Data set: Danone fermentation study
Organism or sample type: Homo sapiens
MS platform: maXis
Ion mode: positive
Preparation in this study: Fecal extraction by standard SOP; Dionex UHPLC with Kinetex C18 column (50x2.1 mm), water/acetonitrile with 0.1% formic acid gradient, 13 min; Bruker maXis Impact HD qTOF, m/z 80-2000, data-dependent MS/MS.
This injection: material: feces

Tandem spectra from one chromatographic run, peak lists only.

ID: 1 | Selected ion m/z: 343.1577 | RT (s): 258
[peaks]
105.0328, 0.27
163.0738, 1.00
164.0796, 0.13
179.0702, 0.04
181.0651, 0.03
261.1885, 0.03

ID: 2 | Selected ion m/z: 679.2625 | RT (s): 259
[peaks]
193.1151, 0.03
196.1581, 0.03
337.1037, 0.89
338.1200, 0.04
339.1165, 0.04
353.2270, 0.04
365.1351, 1.00
366.1394, 0.32
367.1175, 0.15
367.2118, 0.05
388.2029, 0.05
411.2033, 0.03
658.5074, 0.04
671.7288, 0.03

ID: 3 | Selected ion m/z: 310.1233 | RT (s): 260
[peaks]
81.0649, 0.04
99.0831, 0.06
100.0196, 0.43
101.0190, 0.07
101.0732, 0.05
109.0625, 0.06
109.0971, 0.05
116.0140, 0.35
117.0207, 0.04
118.0296, 0.41
126.0971, 0.05
133.0959, 0.04
139.1123, 0.05
153.1303, 0.05
166.9548, 1.00
167.9574, 0.09
168.9505, 0.04
184.9637, 0.05
195.1136, 0.07
195.1342, 0.07
197.9968, 0.06
205.1245, 0.16
207.1648, 0.05
208.0841, 0.06
223.0184, 0.21
254.0632, 0.19
263.1163, 0.04
268.1284, 0.04
276.1411, 0.05
277.0544, 0.04
279.0860, 0.07
280.0836, 0.05
285.0319, 0.05
293.2125, 0.15
295.0894, 0.04
310.1234, 0.26

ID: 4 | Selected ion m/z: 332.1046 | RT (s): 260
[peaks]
105.0319, 0.08
140.0120, 0.23
149.0589, 1.00
150.0621, 0.05
177.0252, 0.12
332.1049, 0.59

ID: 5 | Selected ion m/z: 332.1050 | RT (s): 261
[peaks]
95.0825, 0.03
105.0330, 0.12
118.0331, 0.03
140.0112, 0.32
141.0187, 0.03
149.0585, 0.89
150.0627, 0.14
163.0842, 0.03
172.0669, 0.03
177.0265, 0.25
276.0389, 0.03
300.2200, 0.03
332.1057, 1.00

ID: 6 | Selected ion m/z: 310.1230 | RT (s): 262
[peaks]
84.0446, 0.04
95.0836, 0.05
99.9995, 0.03
100.0207, 0.49
101.0241, 0.04
102.0145, 0.04
116.0139, 0.35
118.0305, 0.57
120.0265, 0.04
151.1089, 0.05
166.9556, 1.00
167.9584, 0.06
184.9663, 0.12
197.9984, 0.12
207.1524, 0.04
217.1547, 0.03
223.0174, 0.38
224.0291, 0.05
225.0247, 0.03
249.1302, 0.03
254.0606, 0.26
255.0650, 0.07
267.1360, 0.04
275.2019, 0.04
279.0779, 0.09
280.0808, 0.04
291.1951, 0.04
293.2354, 0.03
302.0964, 0.04
308.1150, 0.03
308.1987, 0.05
310.1253, 0.38

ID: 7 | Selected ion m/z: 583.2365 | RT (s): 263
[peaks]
109.0989, 0.04
116.0024, 0.04
128.0648, 0.07
131.0844, 0.06
143.0835, 0.14
159.1172, 0.08
176.0552, 0.04
179.0421, 0.05
179.0711, 0.04
183.1199, 0.04
195.1414, 0.05
229.9757, 0.06
291.1443, 0.04
343.1284, 0.06
349.2003, 0.04
375.0503, 0.05
380.0719, 0.05
393.2205, 0.04
403.1637, 0.06
405.1818, 0.07
409.3674, 0.05
425.1337, 0.04
431.1622, 0.04
439.4549, 0.07
463.1909, 0.16
464.1924, 0.06
483.1141, 0.04
519.9931, 0.06
521.2445, 0.05
523.2184, 0.21
524.2117, 0.07
580.3385, 0.12
581.2614, 0.04
581.2935, 0.06
581.3695, 0.07
583.2361, 1.00

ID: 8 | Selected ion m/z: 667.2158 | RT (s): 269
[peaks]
337.1052, 0.53
338.1093, 0.12
353.0992, 1.00
354.1028, 0.23
355.1133, 0.04

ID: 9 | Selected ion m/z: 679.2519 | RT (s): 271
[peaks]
141.0646, 0.03
294.0751, 0.03
337.1043, 0.81
338.1081, 0.18
342.6817, 0.04
347.0171, 0.03
353.0962, 0.09
353.1616, 0.03
363.1771, 0.03
365.1344, 1.00
365.1893, 0.07
366.1396, 0.22
367.1463, 0.08
381.2014, 0.03
440.2649, 0.03
467.0210, 0.03
558.8486, 0.03
675.3667, 0.04

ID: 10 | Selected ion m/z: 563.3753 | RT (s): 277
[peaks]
125.0952, 0.01
131.0754, 0.01
137.0569, 0.01
175.9876, 0.01
181.0505, 0.01
182.0795, 0.01
194.1194, 0.01
197.0163, 0.02
219.7961, 0.01
268.0623, 0.02
279.1707, 0.01
321.1718, 0.01
337.1072, 0.03
338.1080, 0.02
339.1143, 0.03
344.3117, 0.02
348.2160, 0.01
349.1701, 0.02
349.8996, 0.01
350.2162, 0.01
352.2823, 0.02
353.1012, 0.02
364.2091, 0.02
368.6898, 0.02
369.2610, 0.01
371.2377, 0.01
373.1862, 0.02
381.0852, 0.01
399.6750, 0.01
423.0372, 0.02
423.1503, 0.02
437.0995, 0.02
546.3386, 0.02
560.3390, 0.02
561.3271, 0.05
563.3763, 1.00

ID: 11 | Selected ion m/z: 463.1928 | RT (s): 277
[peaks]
95.0455, 0.05
108.0891, 0.05
109.0635, 0.04
112.0864, 0.05
121.0962, 0.04
140.0501, 0.04
142.1198, 0.04
145.0912, 0.04
149.1373, 0.11
157.1238, 0.06
185.0375, 0.04
211.0880, 0.05
215.1742, 0.05
224.1040, 0.05
227.1185, 0.05
235.0684, 0.06
251.1454, 0.04
255.1608, 0.04
262.1387, 0.05
263.1249, 0.05
264.1928, 0.04
272.2351, 0.05
272.9252, 0.04
275.0781, 0.05
277.9486, 0.04
294.1673, 0.05
307.1416, 0.05
315.1167, 0.06
335.0630, 0.08
384.1534, 0.06
397.2336, 0.04
399.2629, 0.04
417.2325, 0.05
435.2190, 0.05
461.2100, 0.08
463.1915, 1.00

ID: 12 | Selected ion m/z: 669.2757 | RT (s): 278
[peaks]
86.0681, 0.03
121.0622, 0.05
128.0601, 0.05
160.9962, 0.03
163.0733, 0.06
167.0704, 0.03
169.1080, 0.04
182.1032, 0.04
188.9045, 0.03
227.1413, 0.13
228.1482, 0.05
262.1128, 0.04
270.1400, 0.03
280.9398, 0.03
287.1646, 0.04
291.1166, 0.03
309.1502, 0.03
335.2195, 0.03
337.1091, 0.15
338.1035, 0.03
353.0985, 0.07
354.0994, 0.05
357.2130, 0.03
366.1315, 0.03
369.1668, 0.03
489.2166, 0.15
549.2308, 0.13
550.2344, 0.03
551.2426, 0.04
608.1512, 0.03
609.1686, 0.04
609.2466, 0.15
610.2543, 0.10
611.2705, 0.03
666.1600, 0.03
669.2747, 1.00

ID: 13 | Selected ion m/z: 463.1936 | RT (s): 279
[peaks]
105.0300, 0.01
131.0896, 0.01
139.1212, 0.02
151.1083, 0.01
154.9459, 0.02
155.0689, 0.01
164.9211, 0.02
166.1541, 0.01
189.1383, 0.01
197.0452, 0.02
200.9682, 0.01
219.1733, 0.04
237.1224, 0.01
247.1103, 0.01
259.0641, 0.02
262.1506, 0.02
266.1728, 0.03
306.1430, 0.01
319.1399, 0.02
331.1977, 0.02
333.0447, 0.02
334.2209, 0.02
342.1688, 0.03
343.1280, 0.02
347.1073, 0.07
359.1936, 0.02
362.2726, 0.03
409.1284, 0.01
443.3016, 0.02
445.2419, 0.02
447.3223, 0.02
460.2885, 0.03
460.3746, 0.02
461.2127, 0.02
461.2982, 0.02
463.1933, 1.00

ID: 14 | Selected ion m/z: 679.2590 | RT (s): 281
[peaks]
335.2123, 0.03
337.1048, 0.50
338.1042, 0.09
365.1336, 1.00
366.1431, 0.16

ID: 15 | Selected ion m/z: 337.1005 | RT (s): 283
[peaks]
100.0752, 0.01
119.0878, 0.01
137.1184, 0.01
145.0989, 0.01
167.1316, 0.01
196.8951, 0.01
198.0903, 0.01
201.0481, 0.01
203.0608, 0.01
213.1660, 0.01
224.9205, 0.01
239.0927, 0.01
268.0334, 0.01
280.9829, 0.01
293.2147, 0.01
308.7812, 0.01
310.9224, 0.01
313.1584, 0.01
319.2312, 0.01
334.3172, 0.01
335.2185, 0.11
335.2840, 0.01
337.1042, 1.00

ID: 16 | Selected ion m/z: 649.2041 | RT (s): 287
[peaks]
335.0878, 0.23
336.0925, 0.06
337.1037, 1.00
338.1067, 0.15

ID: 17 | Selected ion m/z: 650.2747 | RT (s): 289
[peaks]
337.1045, 1.00
338.1081, 0.19
365.1357, 0.44
366.1381, 0.14
367.1111, 0.04

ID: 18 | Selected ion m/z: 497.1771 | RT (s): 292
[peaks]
105.0333, 0.05
121.0956, 0.07
126.0538, 0.04
149.0586, 0.06
154.0779, 0.04
179.0995, 0.04
189.9399, 0.05
213.9846, 0.04
225.1543, 0.04
226.0958, 0.03
243.1295, 0.04
261.1072, 0.04
263.1672, 0.05
268.1539, 0.03
274.9962, 0.04
277.0751, 0.13
317.1037, 0.04
328.2006, 0.04
333.2470, 0.03
334.2163, 0.04
337.1727, 0.04
344.0331, 0.04
352.1590, 0.04
378.1578, 0.03
381.0977, 0.03
383.2553, 0.03
435.1465, 0.04
461.1367, 0.04
462.7375, 0.03
463.2963, 0.04
464.3767, 0.04
479.2842, 0.04
479.3506, 0.05
481.3321, 0.04
495.2027, 0.06
497.1797, 1.00

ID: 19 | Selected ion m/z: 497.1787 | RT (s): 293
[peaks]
83.0823, 0.05
89.0549, 0.04
97.0987, 0.06
99.0427, 0.10
126.9871, 0.06
130.0546, 0.06
138.1347, 0.04
151.0284, 0.05
155.1067, 0.06
198.0911, 0.04
209.1633, 0.04
218.1943, 0.06
222.1429, 0.05
244.1859, 0.05
257.1331, 0.05
258.1546, 0.05
261.1203, 0.06
264.2415, 0.07
271.1682, 0.08
271.9721, 0.06
275.0897, 0.06
316.0703, 0.07
327.1195, 0.05
341.2251, 0.06
374.2917, 0.06
402.1814, 0.05
463.3679, 0.06
465.2993, 0.06
474.7664, 0.05
475.6687, 0.05
481.3700, 0.06
494.2123, 0.05
495.1824, 0.06
495.2081, 0.07
495.2765, 0.12
497.1799, 1.00

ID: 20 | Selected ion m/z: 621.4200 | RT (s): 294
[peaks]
163.0706, 0.02
170.1196, 0.02
173.0968, 0.03
230.9097, 0.02
261.1014, 0.02
271.0855, 0.03
273.1820, 0.02
278.9995, 0.02
301.1138, 0.02
302.7144, 0.02
307.0934, 0.18
308.0919, 0.03
308.1168, 0.04
313.2133, 0.02
331.9448, 0.02
334.1987, 0.02
335.1934, 0.03
335.2135, 0.03
337.1024, 0.32
338.1092, 0.14
339.1134, 0.03
360.1942, 0.02
363.1620, 0.02
376.7306, 0.02
395.4196, 0.02
411.2279, 0.02
425.3040, 0.02
449.2676, 0.02
451.0484, 0.04
504.1759, 0.02
540.0127, 0.02
569.2133, 0.02
607.6753, 0.02
619.1499, 0.02
619.3163, 0.04
621.4204, 1.00

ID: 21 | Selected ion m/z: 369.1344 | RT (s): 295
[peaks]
134.0348, 0.05
136.0504, 0.04
145.0269, 0.25
149.0593, 0.05
151.0342, 0.09
151.0755, 0.10
161.0599, 0.21
162.0587, 0.04
165.0166, 0.03
165.0682, 0.04
169.0838, 0.03
175.0745, 0.04
176.0441, 0.03
177.0535, 1.00
178.0576, 0.11
193.0662, 0.04
204.0413, 0.04
219.0655, 0.08
245.0800, 0.15
253.0857, 0.10
254.0953, 0.04
285.1117, 0.60
286.1138, 0.08
287.1173, 0.04
299.1331, 0.04
351.1266, 0.03
351.1842, 0.04
367.1452, 0.03
369.1350, 0.74

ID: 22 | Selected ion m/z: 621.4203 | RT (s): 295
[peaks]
99.0771, 0.01
133.0486, 0.01
141.0926, 0.02
179.1192, 0.02
187.1139, 0.01
243.8985, 0.02
245.9328, 0.03
256.1741, 0.01
307.2033, 0.02
311.2026, 0.02
331.9528, 0.02
335.2290, 0.01
337.0686, 0.02
337.1012, 0.03
360.2648, 0.01
373.1921, 0.02
373.8286, 0.02
380.1571, 0.02
387.2111, 0.01
397.0730, 0.02
415.2415, 0.03
427.1251, 0.02
441.2383, 0.02
453.3255, 0.01
475.9988, 0.02
512.7632, 0.01
516.3110, 0.02
540.0142, 0.03
558.0278, 0.01
560.1060, 0.01
578.1711, 0.01
589.2955, 0.02
618.3957, 0.02
618.5038, 0.02
619.3787, 0.02
621.4208, 1.00

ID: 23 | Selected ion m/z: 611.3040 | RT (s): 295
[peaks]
133.0871, 0.13
136.9302, 0.08
149.0571, 0.07
153.0915, 0.09
192.8924, 0.06
224.1035, 0.08
243.1538, 0.06
245.0724, 0.08
261.1141, 0.10
265.1370, 0.09
268.1639, 0.07
269.1257, 0.07
279.1671, 0.08
315.1207, 0.08
315.1506, 0.06
325.1749, 0.07
331.0944, 0.06
331.1926, 0.08
338.1747, 0.06
365.1386, 0.08
367.7025, 0.07
405.1841, 0.07
423.1871, 0.17
436.7331, 0.08
438.2211, 0.12
443.2597, 0.08
452.2096, 0.07
456.8221, 0.08
481.2549, 0.07
489.3564, 0.07
547.2062, 0.06
553.2543, 0.13
575.3421, 0.07
608.3492, 0.07
609.3355, 0.13
611.3054, 1.00

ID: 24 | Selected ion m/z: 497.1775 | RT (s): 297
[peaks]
149.0587, 0.01
167.1083, 0.01
187.8848, 0.01
193.1272, 0.01
233.0778, 0.09
234.0820, 0.01
343.0265, 0.01
362.2064, 0.01
363.2782, 0.01
375.1483, 0.01
381.0941, 0.12
382.0817, 0.01
391.2025, 0.01
393.6897, 0.01
438.4550, 0.01
481.3780, 0.01
495.1859, 0.01
497.1780, 1.00

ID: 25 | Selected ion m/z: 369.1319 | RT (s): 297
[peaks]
105.0322, 0.08
117.0313, 0.17
122.0384, 0.05
125.0937, 0.05
136.0523, 0.16
137.0582, 0.08
145.0277, 0.59
146.0324, 0.14
149.0588, 0.44
151.0381, 0.13
151.0742, 0.17
161.0585, 0.24
175.0747, 0.16
177.0550, 1.00
178.0563, 0.14
179.0796, 0.06
193.0506, 0.09
213.0527, 0.05
217.0465, 0.99
219.0621, 0.17
220.0646, 0.06
225.0918, 0.10
227.1810, 0.05
238.0613, 0.08
245.0801, 0.13
253.0888, 0.20
254.0759, 0.07
259.0967, 0.06
285.0657, 0.08
285.1100, 0.59
286.1110, 0.11
307.0988, 0.06
360.2029, 0.05
367.1383, 0.12
367.2407, 0.06
369.1347, 0.85

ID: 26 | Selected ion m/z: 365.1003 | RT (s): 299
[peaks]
95.0467, 0.01
113.0741, 0.01
121.1032, 0.03
133.0834, 0.01
148.1105, 0.01
149.0216, 0.01
149.0587, 0.04
153.0551, 0.02
163.0743, 0.01
171.0063, 0.02
175.1012, 0.02
177.0519, 0.02
181.0532, 0.02
187.0225, 0.02
192.0777, 0.02
200.1277, 0.01
210.0964, 0.01
219.1801, 0.01
243.0967, 0.02
251.0350, 0.01
255.1053, 0.01
261.1528, 0.01
261.2271, 0.01
268.1241, 0.01
270.1954, 0.01
277.1737, 0.02
278.0323, 0.01
278.1068, 0.01
300.8451, 0.01
307.0901, 0.02
329.1744, 0.01
355.8594, 0.02
357.8862, 0.01
363.2286, 0.02
363.2617, 0.01
365.1022, 1.00

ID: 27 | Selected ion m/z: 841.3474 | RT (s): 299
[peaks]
155.0835, 0.04
157.1031, 0.04
169.0980, 0.03
169.8029, 0.02
179.0856, 0.03
181.0995, 0.04
203.1115, 0.02
204.0802, 0.02
207.1113, 0.03
213.1326, 0.02
279.1662, 0.02
280.1770, 0.03
286.1739, 0.02
339.1960, 0.04
361.1806, 0.03
366.1599, 0.03
374.2282, 0.02
377.2190, 0.03
421.1903, 0.02
501.5176, 0.02
541.2418, 0.06
542.2437, 0.03
570.5767, 0.02
582.3676, 0.03
601.2346, 0.03
601.2792, 0.05
624.3632, 0.03
661.2890, 0.03
663.2892, 0.02
721.3101, 0.12
722.3118, 0.06
723.3189, 0.02
781.3188, 0.19
782.3286, 0.10
783.3321, 0.02
841.3478, 1.00

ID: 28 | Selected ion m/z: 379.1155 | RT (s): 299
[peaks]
123.0465, 0.04
135.1173, 0.02
145.0481, 0.02
149.0558, 0.03
151.0727, 0.04
155.0824, 0.03
165.0912, 0.03
173.1320, 0.04
200.9929, 0.03
207.1040, 0.02
209.1142, 0.03
217.1082, 0.03
226.1022, 0.05
237.1152, 0.02
253.1816, 0.03
262.2531, 0.02
263.1342, 0.03
272.0801, 0.03
279.0351, 0.04
283.1808, 0.05
295.0597, 0.03
299.1183, 0.03
339.2456, 0.03
351.1802, 0.03
357.1557, 0.03
359.2481, 0.05
360.2342, 0.03
377.2319, 0.11
377.4641, 0.03
379.1157, 1.00

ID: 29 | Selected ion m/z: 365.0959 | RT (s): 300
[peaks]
81.0680, 0.07
97.1023, 0.07
105.0630, 0.06
115.0626, 0.09
122.0547, 0.06
132.9574, 0.05
133.0874, 0.05
133.1014, 0.08
136.0064, 0.09
141.0244, 0.07
153.1226, 0.05
161.1300, 0.06
163.0799, 0.14
171.0059, 0.07
171.0829, 0.08
172.0519, 0.09
175.1480, 0.06
201.0459, 0.08
209.0841, 0.06
218.1602, 0.06
221.1027, 0.08
226.1697, 0.05
231.1427, 0.07
243.0986, 0.05
257.0865, 0.05
259.1115, 0.05
266.0214, 0.05
273.1893, 0.05
279.1531, 0.08
293.2065, 0.07
303.2684, 0.08
312.9966, 0.05
334.1966, 0.05
351.1888, 0.05
363.1783, 0.09
365.0998, 1.00

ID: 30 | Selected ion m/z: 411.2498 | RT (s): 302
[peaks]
90.9040, 0.03
95.0824, 0.02
101.0544, 0.01
105.0318, 0.02
109.0602, 0.02
109.0998, 0.01
121.0545, 0.02
127.0750, 0.02
143.1063, 0.02
149.0572, 0.03
155.0695, 0.02
187.1546, 0.02
188.0495, 0.02
195.1087, 0.02
201.0649, 0.02
209.0290, 0.02
215.1797, 0.02
220.2121, 0.02
223.0988, 0.01
232.0923, 0.02
250.1442, 0.02
253.0755, 0.02
260.1305, 0.02
267.0062, 0.02
270.0132, 0.02
280.9160, 0.01
282.8141, 0.02
322.1290, 0.02
355.2549, 0.02
357.2802, 0.02
359.0378, 0.02
365.2445, 0.02
380.1119, 0.02
393.2860, 0.02
409.2626, 0.03
411.2507, 1.00

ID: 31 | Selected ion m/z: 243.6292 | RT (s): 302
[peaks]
83.0825, 0.27
85.1002, 0.62
99.0762, 0.17
105.0318, 0.21
108.9585, 0.35
109.0601, 0.18
110.9743, 0.23
130.1594, 0.21
149.1302, 0.20
172.9514, 0.24
189.0253, 0.19
192.1191, 0.42
216.1029, 0.31
216.1611, 0.28
223.1146, 0.23
227.0611, 0.26
227.1665, 0.15
231.0987, 0.47
232.1189, 1.00
241.0501, 0.22
241.0781, 0.25
241.1333, 0.77

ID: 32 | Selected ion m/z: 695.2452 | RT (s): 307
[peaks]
337.1037, 0.22
338.1100, 0.06
381.1299, 1.00
382.1367, 0.18
383.1332, 0.04

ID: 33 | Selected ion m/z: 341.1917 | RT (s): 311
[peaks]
84.0955, 0.04
95.0471, 0.03
105.0331, 0.12
117.1090, 0.02
121.0995, 0.02
133.0982, 0.03
149.0598, 0.05
161.0340, 0.02
161.0543, 0.02
163.0738, 0.54
164.0682, 0.02
165.0877, 0.02
175.1076, 0.02
177.0345, 0.04
183.1366, 0.02
185.0475, 0.04
193.0486, 0.03
198.0482, 0.02
208.2018, 0.02
209.0554, 0.02
219.1752, 0.02
225.1852, 0.02
259.0685, 0.02
270.1432, 0.02
271.0576, 0.02
276.2300, 0.03
281.1775, 0.02
282.0903, 0.05
302.1583, 0.03
312.8658, 0.03
316.1924, 0.02
330.1780, 0.03
336.2704, 0.03
339.1136, 0.12
339.1825, 0.03
341.1918, 1.00

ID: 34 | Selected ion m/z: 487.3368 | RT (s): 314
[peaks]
121.0946, 0.09
133.0803, 0.11
136.9324, 0.13
156.1041, 0.12
157.0936, 0.12
163.0787, 0.12
165.0530, 0.09
169.1317, 0.09
172.0673, 0.09
172.9487, 0.10
180.1030, 0.12
187.1436, 0.14
205.1612, 0.10
213.9711, 0.09
215.0160, 0.09
227.1836, 0.09
261.1572, 0.11
291.2198, 0.09
292.0051, 0.11
294.2242, 0.09
296.0853, 0.09
311.1352, 0.09
314.1816, 0.10
322.3125, 0.16
338.9062, 0.09
345.1748, 0.13
371.2118, 0.09
375.1431, 0.10
423.3327, 0.09
439.1049, 0.11
442.7692, 0.09
446.2701, 0.10
455.5305, 0.11
484.3123, 0.10
485.3393, 0.15
487.3300, 1.00

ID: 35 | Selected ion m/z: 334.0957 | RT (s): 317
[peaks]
105.0324, 0.09
149.0586, 1.00
150.0622, 0.14
334.0963, 0.14

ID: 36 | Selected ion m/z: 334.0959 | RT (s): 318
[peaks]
105.0322, 0.12
149.0586, 1.00
150.0623, 0.14
197.0117, 0.04
215.0224, 0.04
334.0968, 0.29

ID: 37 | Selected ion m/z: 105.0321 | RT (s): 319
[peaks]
77.0374, 0.10
95.0481, 0.11
105.0321, 1.00

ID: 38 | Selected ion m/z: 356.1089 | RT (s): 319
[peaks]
105.0332, 0.19
149.0581, 1.00
150.0643, 0.04
197.0082, 0.04
215.0267, 0.05
311.0767, 0.10
356.1100, 0.40

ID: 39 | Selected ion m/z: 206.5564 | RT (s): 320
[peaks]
83.0559, 0.05
83.0837, 0.05
104.9998, 0.06
105.0335, 1.00
118.0100, 0.04
124.0861, 0.04
150.0946, 0.04
150.9821, 0.06
160.9915, 0.03
166.1044, 0.05
175.0258, 0.03
178.1097, 0.06
178.9957, 0.09
182.0806, 0.05
194.9824, 0.03
195.0042, 0.03
195.0474, 0.24
197.0046, 0.12
199.0389, 0.03
204.0141, 0.05
204.0524, 0.14

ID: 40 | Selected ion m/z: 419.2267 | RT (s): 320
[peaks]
77.0315, 0.05
123.0061, 0.47
135.0453, 0.05
141.0161, 0.67
141.0626, 0.09
142.0184, 0.12
145.0967, 0.09
149.0198, 0.05
149.0609, 0.56
150.0462, 0.06
150.0643, 0.12
159.0288, 0.41
159.0778, 0.06
169.0130, 0.41
173.1236, 0.06
187.0242, 1.00
189.0256, 0.09
193.1600, 0.07
215.0177, 0.60
215.0827, 0.12
225.0753, 0.14
243.0870, 0.23
255.0802, 0.06
262.0923, 0.05
263.2379, 0.09
271.0525, 0.09
271.0797, 0.76
271.1364, 0.06
272.0868, 0.13
289.0885, 0.07
290.0820, 0.09
299.1480, 0.22
345.1476, 0.08
401.1804, 0.06
402.2571, 0.06
417.0656, 0.08
